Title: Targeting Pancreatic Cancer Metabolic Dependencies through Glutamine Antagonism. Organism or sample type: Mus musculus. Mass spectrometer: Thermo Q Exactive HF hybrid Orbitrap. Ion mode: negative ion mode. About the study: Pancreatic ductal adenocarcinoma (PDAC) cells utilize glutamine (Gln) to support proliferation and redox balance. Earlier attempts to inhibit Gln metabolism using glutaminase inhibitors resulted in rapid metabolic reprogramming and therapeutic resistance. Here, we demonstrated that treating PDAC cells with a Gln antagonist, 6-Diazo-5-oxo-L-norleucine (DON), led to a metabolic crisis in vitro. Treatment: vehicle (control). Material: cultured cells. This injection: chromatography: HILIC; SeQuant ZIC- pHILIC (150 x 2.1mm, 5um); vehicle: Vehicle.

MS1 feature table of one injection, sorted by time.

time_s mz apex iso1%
475 166.016 6.4e4 -
475 137.075 6.1e4 -
475 89.008 3.2e4 -
475 91.006 3.0e4 -
477 213.012 7.6e4 -
477 92.020 4.6e4 -
477 121.913 4.4e4 -
478 388.183 5.8e4 -
478 235.953 4.4e4 -
478 155.009 3.8e4 -
478 127.896 3.7e4 -
478 157.122 3.7e4 -
478 78.013 3.3e4 -
479 94.996 7.7e4 -
479 165.978 4.6e4 -
479 212.987 2.8e4 -
481 267.153 7.0e4 -
481 415.230 4.3e4 21
481 302.000 3.4e4 -
483 134.864 8.0e4 -
483 78.013 2.8e4 -
485 154.092 5.0e4 -
486 78.035 3.0e4 -
486 231.022 3.0e4 -
488 94.996 9.8e4 -
488 166.092 8.5e4 -
488 156.053 4.0e4 -
488 136.861 2.8e4 -
488 78.012 2.8e4 -
488 164.071 2.7e4 -
489 322.008 6.1e4 7
489 192.033 4.8e4 -
489 153.053 4.1e4 -
489 165.978 4.0e4 -
489 156.052 3.8e4 -
490 146.077 1.1e5 -
490 328.022 1.1e5 8
490 146.014 8.9e4 -
490 170.019 6.7e4 -
490 127.983 5.0e4 -
